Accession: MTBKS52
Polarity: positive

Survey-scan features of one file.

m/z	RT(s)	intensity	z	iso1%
611.179	271	1.7e1	-	-
169.981	271	1.1e1	-	-
565.164	271	2.3e1	-	-
158.005	272	1.6e1	-	-
102.017	273	8.1e0	-	-
112.018	274	1.7e1	-	-
609.195	274	1.9e1	-	-
159.973	274	1.5e1	-	-
302.212	275	1.9e1	-	-
316.234	276	1.4e1	-	-
115.962	276	1.4e1	-	-
186.960	277	2.9e1	-	-
117.939	277	9.1e0	-	-
581.161	278	2.3e1	-	-
158.006	279	1.9e1	-	-
437.995	279	1.1e1	-	-
758.206	279	4.3e1	-	-
159.984	279	7.1e0	-	-
100.509	280	8.1e0	-	-
787.217	280	4.3e1	-	-
115.967	280	1.7e1	-	-
148.053	281	2.3e1	-	-
169.980	281	1.7e1	-	-
577.164	283	2.3e1	-	-
112.019	283	2.0e1	-	-
186.958	284	3.1e1	-	-
114.969	284	1.3e1	-	-
339.076	285	5.5e1	-	-
112.016	285	2.0e1	-	-
655.185	285	2.1e1	-	-
182.986	285	1.3e1	-	-
117.938	285	9.8e0	-	-
149.956	286	8.1e0	-	-
626.303	286	7.1e0	-	-
479.119	286	1.5e1	-	-
577.164	287	3.1e1	-	-
145.940	287	1.6e1	-	-
139.023	287	7.1e0	-	-
171.995	290	1.1e1	-	-
375.013	290	4.4e1	-	-
855.147	290	3.9e1	-	-
154.996	290	1.8e1	-	-
165.060	291	2.7e1	-	-
803.911	291	2.2e1	-	-
1655.355	291	1.6e1	-	-
195.072	291	3.1e1	-	-
798.172	292	2.2e1	-	-
797.681	292	1.8e1	-	-
429.076	292	1.7e1	-	-
763.190	292	1.5e1	-	-
783.159	292	1.4e1	-	-
649.105	292	2.7e1	-	-
100.510	292	9.1e0	-	-
793.212	293	3.6e1	-	-
914.137	293	8.7e0	-	-
770.205	293	3.4e1	-	-
158.006	293	1.1e1	-	-
385.139	294	4.6e1	-	-
112.017	295	2.3e1	-	-
100.512	296	1.3e1	-	-
158.010	296	1.3e1	-	-
112.021	296	1.2e1	-	-
185.985	297	1.0e1	-	-
102.094	297	2.0e1	-	-
128.955	298	5.0e1	-	-
111.986	298	2.8e1	-	-
355.121	298	2.2e1	-	-
495.131	298	9.1e0	-	-
154.997	299	2.1e1	-	-
130.969	299	5.6e1	-	-
595.176	299	4.1e1	-	-
671.193	299	3.7e1	1	43
594.280	300	2.0e1	-	-
569.326	302	3.6e1	2	65
638.203	302	1.4e1	-	-
596.186	302	1.1e1	-	-
565.158	303	1.1e1	-	-
112.020	304	1.8e1	-	-
110.019	304	1.5e1	-	-
201.017	304	9.1e0	-	-
112.016	305	2.2e1	-	-
509.132	305	3.4e1	-	-
112.960	305	1.3e1	-	-
127.043	306	1.2e1	-	-
145.047	306	1.0e1	-	-
351.077	307	2.7e1	-	-
185.989	307	1.3e1	-	-
177.060	307	1.2e1	-	-
155.003	307	2.9e1	-	-
117.938	307	8.1e0	-	-
569.195	308	4.3e1	-	-
595.180	308	3.0e1	-	-
114.973	308	1.4e1	-	-
128.954	309	5.1e1	-	-
802.252	309	3.4e1	-	-
115.961	309	1.6e1	-	-
102.017	310	7.1e0	-	-
297.230	312	8.1e0	-	-
182.990	312	8.4e0	-	-
112.018	313	2.3e1	-	-
209.155	313	2.0e1	-	-
102.094	314	1.9e1	-	-
105.033	315	2.4e1	-	-
862.190	316	2.1e1	-	-
111.982	316	2.4e1	-	-
355.111	317	7.1e0	-	-
589.084	318	2.6e1	-	-
546.048	318	2.0e1	-	-
593.060	318	1.7e1	-	-
771.237	318	1.7e1	-	-
1532.325	318	8.3e0	-	-
590.093	318	3.1e1	-	-
102.015	318	8.1e0	-	-
214.185	319	4.5e1	-	-
1009.213	319	1.1e1	-	-
169.979	320	1.7e1	-	-
465.127	320	9.1e0	-	-
845.235	320	4.6e1	-	-
159.969	320	1.5e1	-	-
145.936	321	1.5e1	-	-
130.970	321	5.8e1	-	-
195.148	321	3.6e1	-	-
110.020	322	1.6e1	-	-
111.522	322	8.1e0	-	-
111.986	323	1.9e1	-	-
143.965	324	8.5e0	-	-
836.260	325	1.2e1	-	-
100.510	325	1.4e1	-	-
520.249	325	1.2e1	-	-
186.961	326	4.0e1	-	-
130.010	326	9.1e0	-	-
115.967	326	1.8e1	-	-
149.025	326	9.1e0	-	-
775.217	327	9.1e0	-	-
720.245	327	2.0e1	-	-
158.007	327	1.4e1	-	-
112.970	327	1.2e1	-	-
659.198	328	4.9e1	-	-
155.002	328	2.5e1	-	-
114.969	328	1.0e1	-	-
392.269	329	8.9e0	-	-
744.220	329	3.6e1	-	-
143.963	329	1.6e1	-	-
746.217	331	3.3e1	-	-
100.509	332	1.3e1	-	-
111.983	332	2.2e1	-	-
112.960	333	1.2e1	-	-
139.992	333	1.1e1	-	-
100.512	333	1.2e1	-	-
117.943	333	1.1e1	-	-
128.955	334	5.7e1	-	-
801.236	334	2.5e1	-	-
182.980	334	1.7e1	-	-
201.020	334	8.1e0	-	-
137.988	336	1.2e1	-	-
154.996	337	1.9e1	-	-
145.935	337	1.4e1	-	-
158.004	338	1.4e1	-	-
114.976	338	1.2e1	-	-
661.198	338	1.1e1	-	-
236.944	339	9.3e0	-	-
111.984	339	2.4e1	-	-
130.014	340	1.0e1	-	-
143.963	340	1.1e1	-	-
111.021	341	5.7e1	-	-
201.008	341	1.0e1	-	-
567.184	342	5.0e1	-	-
155.002	343	2.9e1	-	-
126.958	344	8.2e0	-	-
171.997	345	1.2e1	-	-
102.092	347	2.1e1	-	-
128.955	347	5.7e1	-	-
155.005	348	2.0e1	-	-
186.961	348	4.1e1	-	-
331.090	348	2.6e1	-	-
158.003	349	1.6e1	-	-
143.959	349	1.2e1	-	-
113.018	349	8.1e0	-	-
110.024	349	1.8e1	-	-
114.975	350	1.1e1	-	-
159.968	350	1.1e1	-	-
130.007	351	7.5e0	-	-
102.019	351	8.1e0	-	-
130.971	352	5.0e1	-	-
112.019	352	2.7e1	-	-
145.931	352	1.5e1	-	-
111.523	353	1.2e1	-	-
102.094	353	2.3e1	-	-
154.998	353	2.1e1	-	-
1548.745	353	7.6e0	-	-
139.039	354	3.0e1	-	-
158.007	354	1.4e1	-	-
121.032	354	1.4e1	-	-
340.145	355	1.3e1	-	-
358.145	356	2.6e1	-	-
1462.845	356	8.1e0	-	-
186.961	358	4.1e1	-	-
145.935	359	1.3e1	-	-
102.013	359	8.5e0	-	-
159.967	360	1.5e1	-	-
171.999	360	1.4e1	-	-
110.018	361	2.0e1	-	-
182.982	361	1.4e1	-	-
112.964	362	1.9e1	-	-
201.008	362	1.6e1	-	-
100.513	362	1.2e1	-	-
143.042	362	8.1e0	-	-
115.966	362	2.2e1	-	-
156.970	362	1.2e1	-	-
699.205	363	3.8e1	-	-
142.965	363	1.2e1	-	-
184.977	363	1.0e1	-	-
182.988	363	1.6e1	-	-
641.191	363	8.1e0	-	-
117.966	363	8.1e0	-	-
128.953	364	5.0e1	-	-
775.212	364	2.9e1	-	-
776.246	364	9.1e0	-	-
130.015	364	8.1e0	-	-
126.962	365	9.1e0	-	-
201.015	366	1.0e1	-	-
527.156	366	1.3e1	-	-
169.982	366	1.3e1	-	-
629.146	367	2.3e1	-	-
690.212	368	2.7e1	-	-
154.996	368	2.1e1	-	-
145.933	368	1.2e1	-	-
158.005	372	1.5e1	-	-
145.929	372	1.3e1	-	-
557.178	373	2.3e1	-	-
823.353	373	1.3e1	-	-
139.025	373	8.1e0	-	-
342.313	374	3.0e1	-	-
111.988	374	2.3e1	-	-
130.012	374	1.3e1	-	-
102.093	374	1.8e1	-	-
142.966	374	9.1e0	-	-
128.955	375	5.7e1	-	-
145.933	375	1.3e1	-	-
155.016	375	9.4e0	-	-
186.959	376	4.7e1	-	-
171.996	376	1.4e1	-	-
689.212	377	3.9e1	1	46
113.020	377	8.4e0	-	-
111.521	378	1.2e1	-	-
176.982	378	7.1e0	-	-
430.132	379	3.1e1	-	-
185.990	379	7.1e0	-	-
430.138	379	3.0e1	-	-
155.002	379	2.4e1	-	-
111.984	380	2.2e1	-	-
154.995	380	2.2e1	-	-
186.963	381	3.9e1	-	-
669.195	381	1.9e1	-	-
112.962	381	1.7e1	-	-
241.894	383	1.1e1	-	-
147.972	383	9.1e0	-	-
112.019	384	3.4e1	-	-
111.981	384	2.3e1	-	-
169.981	384	2.0e1	-	-
177.054	385	1.9e1	-	-
778.250	385	2.0e1	-	-
874.193	386	2.0e1	-	-
139.992	386	1.3e1	-	-
100.018	386	9.1e0	-	-
112.016	387	3.5e1	-	-
155.001	387	3.1e1	-	-
159.966	387	1.3e1	-	-
149.953	388	8.7e0	-	-
1048.406	388	7.5e0	-	-
100.510	389	1.8e1	-	-
145.929	389	1.7e1	-	-
112.021	389	3.0e1	-	-
102.095	390	2.2e1	-	-
114.970	390	1.1e1	-	-
140.998	390	8.1e0	-	-
186.958	391	4.9e1	-	-
171.995	392	1.5e1	-	-
113.017	392	9.1e0	-	-
156.969	392	1.4e1	-	-
137.995	392	8.1e0	-	-
169.975	393	1.3e1	-	-
111.520	393	1.0e1	-	-
241.892	393	1.0e1	-	-
112.963	394	1.5e1	-	-
182.988	394	2.4e1	-	-
172.000	395	1.0e1	-	-
139.034	395	9.1e0	-	-
303.885	395	7.9e0	-	-
154.999	395	2.6e1	-	-
139.985	397	1.4e1	-	-
142.966	397	1.2e1	-	-
155.004	398	2.2e1	-	-
100.513	398	1.7e1	-	-
112.519	399	9.7e0	-	-
117.937	399	9.1e0	-	-
115.967	399	2.5e1	-	-
112.966	399	1.8e1	-	-
137.991	400	1.0e1	-	-
111.521	401	1.0e1	-	-
139.993	402	1.7e1	-	-
100.508	403	1.3e1	-	-
115.970	403	2.2e1	-	-
171.999	403	1.6e1	-	-
241.887	406	1.4e1	-	-
145.935	406	2.0e1	-	-
114.973	406	1.5e1	-	-
112.963	407	1.6e1	-	-
130.013	407	9.1e0	-	-
184.990	408	1.0e1	-	-
143.961	408	1.0e1	-	-
114.969	408	9.8e0	-	-
139.989	409	2.6e1	-	-
112.958	410	1.2e1	-	-
100.511	410	2.2e1	-	-
126.959	410	8.1e0	-	-
114.971	411	1.2e1	-	-
159.966	411	2.0e1	-	-
117.938	411	9.3e0	-	-
158.007	414	1.8e1	-	-
303.893	414	9.1e0	-	-
130.968	414	5.8e1	-	-
169.984	415	2.1e1	-	-
182.989	416	2.5e1	-	-
184.984	416	1.5e1	-	-
110.020	417	2.6e1	-	-
102.093	417	2.2e1	-	-
156.971	417	1.7e1	-	-
158.014	417	8.5e0	-	-
100.510	418	2.5e1	-	-
182.987	418	2.1e1	-	-
258.895	418	1.7e1	-	-
143.963	418	1.7e1	-	-
137.985	418	9.8e0	-	-
111.523	419	1.5e1	-	-
145.931	419	1.6e1	-	-
171.994	419	1.5e1	-	-
142.969	420	1.2e1	-	-
130.018	420	8.1e0	-	-
139.988	420	1.7e1	-	-
112.962	421	1.4e1	-	-
159.971	421	1.3e1	-	-
186.961	421	5.3e1	-	-
141.000	421	7.7e0	-	-
158.004	423	1.3e1	-	-
497.153	423	3.6e1	-	-
111.988	424	2.3e1	-	-
117.962	425	8.1e0	-	-
145.944	426	1.6e1	-	-
714.087	426	9.1e0	-	-
145.937	426	1.5e1	-	-
149.959	426	8.1e0	-	-
115.966	427	1.8e1	-	-
713.207	427	1.7e1	-	-
102.095	428	2.5e1	-	-
111.524	428	1.2e1	-	-
177.127	428	2.3e1	-	-
171.995	428	1.0e1	-	-
374.300	429	3.9e1	-	-
557.179	429	1.3e1	-	-
182.988	429	2.0e1	-	-
114.974	429	1.5e1	-	-
764.300	430	1.1e1	-	-
257.199	430	3.5e1	-	-
153.984	430	7.1e0	-	-
713.388	431	5.7e1	-	-
384.157	431	2.3e1	-	-
352.229	431	5.0e1	-	-
267.074	431	3.7e1	-	-
177.132	431	3.2e1	-	-
159.120	431	2.9e1	-	-
111.986	431	2.4e1	-	-
213.150	431	2.3e1	-	-
171.998	431	1.8e1	-	-
708.370	431	1.6e1	-	-
149.135	432	5.3e1	-	-
307.098	432	3.6e1	-	-
235.175	432	1.9e1	-	-
159.973	432	1.5e1	-	-
277.219	432	1.6e1	-	-
497.153	433	2.4e1	-	-
171.991	434	1.1e1	-	-
113.022	434	9.1e0	-	-
497.144	435	2.7e1	-	-
139.988	435	2.1e1	-	-
241.892	435	1.6e1	-	-
158.006	436	1.7e1	-	-
115.966	437	2.2e1	-	-
143.966	437	1.6e1	-	-
156.975	438	1.3e1	-	-
201.008	438	1.2e1	-	-
102.097	439	1.6e1	-	-
100.511	440	1.9e1	-	-
331.089	441	1.0e1	-	-
117.938	441	1.0e1	-	-
130.011	443	8.1e0	-	-
111.520	443	1.5e1	-	-
112.958	443	1.5e1	-	-
112.018	444	4.3e1	-	-
112.522	444	8.6e0	-	-
